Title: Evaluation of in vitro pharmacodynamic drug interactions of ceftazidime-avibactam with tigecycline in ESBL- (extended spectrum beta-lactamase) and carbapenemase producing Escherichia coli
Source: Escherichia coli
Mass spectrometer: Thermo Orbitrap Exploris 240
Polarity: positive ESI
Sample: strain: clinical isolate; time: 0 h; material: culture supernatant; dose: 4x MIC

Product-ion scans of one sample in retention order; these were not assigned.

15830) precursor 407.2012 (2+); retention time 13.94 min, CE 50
467.638 (18), 228.427 (100), 111.977 (16), 86.060 (39)

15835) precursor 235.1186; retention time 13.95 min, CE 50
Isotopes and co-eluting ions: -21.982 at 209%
235.117 (94), 110.071 (100), 82.053 (27), 70.065 (49), 54.064 (17)

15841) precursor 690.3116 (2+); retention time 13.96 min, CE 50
926.400 (21), 798.336 (25), 756.324 (28), 628.276 (18), 624.313 (23), 601.693 (20), 454.230 (22), 448.201 (21), 228.416 (62), 187.108 (100), 171.077 (40), 166.262 (15), 155.081 (20), 143.081 (42)

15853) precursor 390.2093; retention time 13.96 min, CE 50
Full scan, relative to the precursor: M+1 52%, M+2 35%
390.208 (60), 314.214 (93), 84.081 (100), 70.065 (96)

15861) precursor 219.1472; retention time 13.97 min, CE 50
148.116 (6), 131.090 (9), 130.106 (7), 130.087 (6), 129.102 (5), 85.084 (97), 84.081 (100), 56.049 (4)

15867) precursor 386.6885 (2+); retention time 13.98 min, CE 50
262.028 (83), 121.861 (100), 96.081 (90), 86.060 (89), 84.081 (93)

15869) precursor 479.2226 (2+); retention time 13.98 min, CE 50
424.588 (11), 354.189 (12), 228.417 (100), 219.861 (11), 205.272 (12), 167.846 (13), 144.944 (10), 119.479 (12)

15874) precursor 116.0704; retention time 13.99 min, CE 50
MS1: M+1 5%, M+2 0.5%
116.070 (19), 70.065 (100)

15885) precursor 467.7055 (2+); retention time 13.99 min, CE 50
871.224 (14), 550.623 (15), 231.369 (14), 228.438 (27), 228.407 (100), 190.495 (13), 124.040 (18)

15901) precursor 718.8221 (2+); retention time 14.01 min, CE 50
576.956 (16), 242.715 (14), 228.411 (100)

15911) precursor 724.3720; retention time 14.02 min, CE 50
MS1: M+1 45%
724.373 (100), 707.351 (50), 596.324 (22), 511.252 (29), 452.429 (25), 244.890 (22), 197.103 (25), 190.781 (20), 169.108 (21), 109.070 (21)

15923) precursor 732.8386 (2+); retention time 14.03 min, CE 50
984.219 (16), 852.506 (18), 611.716 (18), 492.593 (16), 228.472 (17), 228.455 (30), 228.409 (100), 228.344 (14), 216.944 (15), 200.789 (14), 188.413 (16), 183.986 (16), 178.139 (14)

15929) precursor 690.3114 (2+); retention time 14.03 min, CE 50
1253.092 (24), 895.388 (23), 798.331 (37), 756.329 (37), 628.265 (41), 537.483 (24), 454.228 (42), 228.436 (78), 228.403 (100), 187.108 (63), 171.078 (40), 143.081 (28)

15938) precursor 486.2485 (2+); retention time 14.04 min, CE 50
885.878 (21), 331.211 (23), 228.410 (100), 225.324 (22), 175.522 (24), 160.154 (20), 129.103 (32)

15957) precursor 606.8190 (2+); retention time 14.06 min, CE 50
874.805 (13), 797.435 (18), 689.838 (13), 618.946 (16), 425.410 (14), 371.799 (13), 288.714 (13), 275.597 (14), 228.418 (100), 217.512 (14), 152.096 (14), 137.297 (11)

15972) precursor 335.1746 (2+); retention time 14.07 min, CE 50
528.721 (14), 479.671 (18), 267.242 (14), 228.419 (100), 207.697 (16), 163.276 (16), 145.758 (15), 115.087 (17), 112.086 (16), 105.976 (17), 104.694 (13), 86.060 (34), 84.044 (18)

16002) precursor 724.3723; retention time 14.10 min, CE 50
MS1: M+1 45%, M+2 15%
724.372 (100), 707.347 (33), 176.859 (17), 169.108 (30), 169.065 (17), 127.086 (31), 112.087 (25), 86.030 (19)

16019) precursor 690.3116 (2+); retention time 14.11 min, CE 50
871.857 (20), 508.594 (16), 357.178 (18), 293.879 (17), 228.408 (100), 187.108 (20), 165.408 (18), 154.753 (16), 151.621 (15), 143.081 (17)

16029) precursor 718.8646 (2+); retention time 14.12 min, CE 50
1169.272 (15), 1056.169 (16), 874.547 (15), 718.866 (40), 691.609 (15), 232.693 (13), 228.432 (100), 228.400 (51), 187.108 (14), 158.858 (13)

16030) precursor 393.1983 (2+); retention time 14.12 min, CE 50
719.861 (13), 628.021 (12), 568.256 (13), 540.254 (18), 539.592 (12), 493.802 (12), 370.185 (21), 228.450 (15), 228.433 (23), 228.397 (18), 195.076 (31), 181.849 (11), 147.114 (18), 130.087 (23), 129.103 (25), 125.071 (17), 86.060 (72), 84.081 (100)

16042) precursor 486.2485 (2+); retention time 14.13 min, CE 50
831.872 (14), 380.513 (12), 333.296 (13), 331.208 (15), 328.996 (17), 228.436 (50), 228.404 (100), 173.057 (16), 129.102 (34)

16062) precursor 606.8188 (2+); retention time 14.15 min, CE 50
797.427 (23), 518.074 (16), 228.425 (100), 228.395 (30), 171.077 (18), 147.114 (19), 143.082 (26), 140.246 (15), 136.369 (15)

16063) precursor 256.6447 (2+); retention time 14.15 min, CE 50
476.683 (9), 363.486 (8), 228.424 (48), 223.149 (9), 211.144 (14), 139.087 (12), 129.102 (10), 118.764 (8), 112.076 (10), 110.071 (78), 98.096 (42), 98.089 (10), 98.060 (9), 89.614 (9), 86.096 (14), 84.081 (100), 83.060 (10), 75.084 (8)

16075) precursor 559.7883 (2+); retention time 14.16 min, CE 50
1118.424 (27), 559.790 (31), 480.437 (20), 228.430 (100), 228.399 (48), 169.109 (26), 133.966 (20), 129.102 (22), 121.217 (20), 120.080 (27), 118.958 (19)

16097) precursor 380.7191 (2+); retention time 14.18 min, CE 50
232.093 (22), 228.433 (39), 228.403 (47), 220.969 (24), 145.105 (25), 144.141 (22), 142.254 (20), 134.664 (21), 84.081 (100)

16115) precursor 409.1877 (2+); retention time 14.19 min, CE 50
590.179 (15), 534.779 (16), 471.721 (13), 359.002 (15), 228.425 (100), 216.708 (14), 135.801 (15), 125.384 (14), 94.350 (14)

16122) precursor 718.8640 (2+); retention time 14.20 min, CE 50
1063.518 (14), 718.867 (100), 633.815 (12), 625.300 (19), 357.180 (7), 294.154 (6), 228.437 (10), 228.407 (35), 187.108 (29), 171.076 (17)

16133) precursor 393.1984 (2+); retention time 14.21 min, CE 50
417.579 (16), 228.440 (33), 228.410 (100), 86.060 (33), 84.081 (37)

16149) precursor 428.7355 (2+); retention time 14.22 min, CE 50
631.353 (16), 604.966 (11), 446.236 (11), 394.528 (9), 350.981 (9), 331.212 (13), 228.417 (100), 129.103 (30), 127.540 (10), 114.420 (9)

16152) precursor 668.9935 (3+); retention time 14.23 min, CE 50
1341.147 (20), 817.169 (16), 807.966 (19), 665.673 (16), 647.996 (66), 647.663 (61), 228.463 (29), 228.414 (100), 212.827 (17), 171.077 (17)

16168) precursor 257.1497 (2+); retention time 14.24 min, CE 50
367.790 (7), 228.433 (30), 228.401 (29), 223.145 (25), 201.035 (6), 183.835 (6), 162.068 (6), 156.077 (9), 139.087 (17), 129.102 (8), 110.071 (23), 98.096 (100), 98.060 (19), 97.272 (6), 94.007 (7), 84.081 (58), 70.065 (26), 64.459 (6)

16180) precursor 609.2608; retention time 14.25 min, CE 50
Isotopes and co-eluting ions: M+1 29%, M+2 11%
228.425 (100), 228.395 (30), 222.931 (14), 196.428 (14), 188.282 (13), 136.185 (14), 129.797 (14), 105.188 (14), 104.421 (16), 93.802 (17), 70.065 (34)

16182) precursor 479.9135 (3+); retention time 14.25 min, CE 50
1028.829 (12), 633.808 (12), 611.819 (12), 326.146 (9), 228.418 (100), 224.286 (9), 167.522 (9)

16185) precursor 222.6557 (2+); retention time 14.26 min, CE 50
230.109 (8), 228.418 (50), 206.081 (19), 196.098 (9), 178.087 (17), 175.118 (9), 150.092 (18), 128.417 (9), 105.335 (8), 92.049 (8), 89.098 (12), 86.096 (15), 82.065 (26), 71.049 (10), 70.065 (100), 69.700 (8), 60.056 (30), 54.821 (8)

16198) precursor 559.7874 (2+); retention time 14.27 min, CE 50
260.815 (15), 228.417 (100), 193.805 (14), 169.109 (19), 146.627 (17), 141.666 (14)

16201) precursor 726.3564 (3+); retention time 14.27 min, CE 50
1849.552 (14), 1431.681 (11), 1063.012 (11), 719.806 (10), 714.787 (10), 618.509 (10), 228.417 (100), 151.819 (9)

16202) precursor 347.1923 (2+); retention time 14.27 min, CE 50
508.529 (7), 500.543 (7), 228.428 (56), 228.396 (14), 220.376 (6), 129.102 (37), 84.081 (100)

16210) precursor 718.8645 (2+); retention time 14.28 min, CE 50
1249.600 (8), 1063.503 (9), 718.865 (100), 683.352 (11), 633.814 (12), 625.801 (14), 625.299 (22), 357.177 (12), 308.156 (6), 228.418 (40), 187.108 (25), 171.076 (16)

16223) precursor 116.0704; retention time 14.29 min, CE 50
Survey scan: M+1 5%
116.070 (20), 70.065 (100)

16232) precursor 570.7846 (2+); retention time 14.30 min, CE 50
769.378 (37), 519.262 (20), 323.297 (22), 228.412 (81), 223.465 (21), 176.805 (21), 155.080 (23), 147.112 (20), 129.102 (100), 127.086 (35)

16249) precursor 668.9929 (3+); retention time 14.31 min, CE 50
869.933 (15), 718.880 (16), 708.641 (16), 648.331 (39), 647.998 (100), 647.661 (62), 628.344 (15), 582.310 (14), 398.727 (14), 276.407 (16), 228.423 (70), 187.107 (24), 155.081 (17)

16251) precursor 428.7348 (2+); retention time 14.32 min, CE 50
735.378 (26), 631.360 (27), 433.450 (23), 329.767 (24), 228.418 (100), 226.585 (22), 136.434 (24), 130.468 (22), 129.103 (35), 115.820 (19)

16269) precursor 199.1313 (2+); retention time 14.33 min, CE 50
228.438 (26), 228.407 (70), 156.077 (52), 116.034 (100), 112.736 (9), 110.071 (58), 101.863 (10), 86.097 (29), 84.081 (88), 84.045 (41), 72.081 (14), 70.029 (85), 67.054 (10), 53.633 (10), 52.990 (10)

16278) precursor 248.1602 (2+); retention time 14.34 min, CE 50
228.412 (13), 147.113 (14), 130.086 (25), 129.102 (25), 84.081 (100), 74.060 (31), 70.065 (6), 56.050 (9)

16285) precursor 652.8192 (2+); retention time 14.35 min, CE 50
652.818 (27), 638.378 (16), 618.661 (15), 351.350 (15), 261.444 (15), 248.670 (16), 228.424 (100), 142.277 (15), 138.143 (15)

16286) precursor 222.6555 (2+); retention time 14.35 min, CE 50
444.666 (10), 228.438 (37), 228.406 (100), 168.912 (10), 100.710 (8), 98.913 (9), 90.194 (10), 70.065 (43), 60.056 (11)

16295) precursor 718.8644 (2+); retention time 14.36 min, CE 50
743.054 (17), 718.871 (100), 625.809 (18), 459.080 (16), 269.622 (17), 238.761 (16), 228.424 (68), 187.108 (21), 171.077 (26)

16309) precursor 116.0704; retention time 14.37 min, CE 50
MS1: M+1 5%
116.070 (21), 70.065 (100)

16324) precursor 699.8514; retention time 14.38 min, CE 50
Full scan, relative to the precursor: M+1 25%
578.728 (29), 343.825 (28), 171.077 (42), 143.082 (40), 129.102 (36), 112.087 (29), 86.060 (100), 84.081 (96), 84.044 (30)

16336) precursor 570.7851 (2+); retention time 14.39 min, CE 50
283.338 (17), 228.406 (100), 129.102 (83)

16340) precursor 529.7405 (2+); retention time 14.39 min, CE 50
415.857 (12), 348.454 (11), 246.926 (11), 228.435 (66), 228.402 (100), 207.212 (11), 199.796 (10), 173.952 (11), 110.551 (11)

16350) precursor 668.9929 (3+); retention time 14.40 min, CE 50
1478.762 (16), 1444.241 (19), 648.325 (23), 647.990 (76), 647.658 (100), 294.153 (14), 244.431 (14), 237.130 (17), 228.420 (34), 187.109 (25)

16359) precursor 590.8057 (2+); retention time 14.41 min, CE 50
1027.480 (10), 590.806 (14), 546.107 (11), 228.418 (100), 147.113 (10), 137.807 (9)

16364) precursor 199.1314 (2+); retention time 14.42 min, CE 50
228.413 (8), 156.077 (41), 116.034 (39), 110.071 (50), 86.096 (12), 84.081 (100), 84.044 (18), 70.029 (34), 67.054 (5), 56.050 (8)

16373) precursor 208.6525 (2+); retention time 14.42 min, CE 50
331.492 (8), 305.318 (7), 275.033 (7), 228.428 (15), 228.403 (10), 225.173 (7), 183.148 (9), 181.098 (9), 130.086 (12), 129.102 (11), 112.087 (14), 86.096 (24), 85.064 (9), 84.081 (86), 84.044 (12), 70.065 (100), 67.598 (8), 58.021 (9)

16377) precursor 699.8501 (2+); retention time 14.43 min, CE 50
1172.921 (16), 1172.588 (13), 983.502 (21), 651.022 (13), 554.368 (12), 228.426 (100), 228.395 (19), 187.071 (13), 171.076 (18), 147.113 (11)

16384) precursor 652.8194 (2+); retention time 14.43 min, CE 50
758.374 (26), 652.821 (48), 450.774 (15), 228.429 (100), 228.398 (29)

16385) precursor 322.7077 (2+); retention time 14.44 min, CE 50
564.286 (5), 516.318 (7), 508.301 (5), 367.533 (5), 328.884 (5), 311.573 (5), 241.651 (5), 228.434 (47), 228.402 (54), 222.317 (5), 201.123 (6), 175.119 (14), 129.102 (7), 86.096 (19), 84.081 (100), 84.045 (8), 72.080 (9), 70.065 (11)

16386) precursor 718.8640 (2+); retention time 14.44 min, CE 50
844.359 (34), 461.893 (28), 320.674 (27), 228.426 (100)

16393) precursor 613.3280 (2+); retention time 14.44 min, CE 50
1190.815 (45), 628.585 (32), 352.198 (51), 239.114 (100), 228.433 (90), 228.402 (97), 222.088 (41), 195.088 (62)

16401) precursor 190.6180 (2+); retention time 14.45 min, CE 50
228.418 (8), 156.077 (35), 110.071 (51), 86.096 (8), 84.081 (100), 56.049 (6)

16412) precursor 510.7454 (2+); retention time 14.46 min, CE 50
687.879 (38), 321.453 (28), 228.499 (29), 228.442 (49), 228.400 (100), 195.346 (33), 152.948 (29)

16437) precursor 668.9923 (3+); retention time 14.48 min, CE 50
1582.842 (16), 1235.251 (17), 647.997 (52), 647.664 (48), 418.623 (12), 257.834 (12), 228.418 (100), 155.585 (12)

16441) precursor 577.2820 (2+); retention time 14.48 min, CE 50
944.431 (24), 262.141 (36), 228.430 (100), 228.399 (52), 187.505 (19), 173.193 (19), 173.128 (24), 147.113 (33), 130.087 (23), 129.102 (32)

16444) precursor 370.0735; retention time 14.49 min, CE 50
228.436 (39), 228.405 (100), 122.027 (32), 84.044 (56), 60.321 (22)

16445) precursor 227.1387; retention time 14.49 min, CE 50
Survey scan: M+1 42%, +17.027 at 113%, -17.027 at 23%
153.138 (100), 82.065 (68), 72.081 (55), 70.065 (74), 68.049 (48), 58.065 (57)

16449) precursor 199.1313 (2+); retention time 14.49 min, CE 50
228.403 (4), 156.077 (39), 116.034 (10), 110.071 (51), 95.061 (4), 86.096 (10), 84.081 (100), 84.044 (6), 70.029 (8), 67.054 (5), 56.049 (8)

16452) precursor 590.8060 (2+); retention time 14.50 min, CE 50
1154.786 (14), 937.454 (27), 853.440 (12), 852.432 (20), 744.899 (12), 737.852 (14), 712.340 (13), 304.902 (12), 228.418 (100), 155.082 (11), 147.113 (16), 127.087 (14)

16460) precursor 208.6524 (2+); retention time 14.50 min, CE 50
242.199 (6), 228.417 (26), 183.150 (6), 181.097 (6), 157.109 (7), 130.087 (9), 129.102 (7), 112.087 (14), 98.060 (5), 86.097 (13), 85.084 (5), 85.065 (5), 84.081 (80), 84.044 (8), 70.065 (100), 69.070 (7), 67.054 (6), 60.056 (10)

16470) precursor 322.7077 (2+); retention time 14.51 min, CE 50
516.315 (10), 387.270 (5), 228.418 (76), 228.392 (5), 201.124 (8), 175.120 (8), 129.103 (7), 86.096 (24), 84.081 (100), 72.081 (8), 70.065 (11), 69.070 (4)

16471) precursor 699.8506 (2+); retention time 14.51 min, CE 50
466.042 (9), 413.693 (9), 228.418 (100), 171.076 (14), 154.124 (9), 145.549 (10)

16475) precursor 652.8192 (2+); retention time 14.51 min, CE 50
702.892 (46), 688.335 (56), 250.149 (44), 228.427 (100), 228.403 (54)

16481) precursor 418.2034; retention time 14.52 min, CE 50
211.853 (24), 115.087 (27), 112.087 (28), 70.065 (100)

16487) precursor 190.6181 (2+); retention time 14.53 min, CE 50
156.077 (41), 110.071 (50), 86.096 (6), 84.081 (100), 56.049 (7)
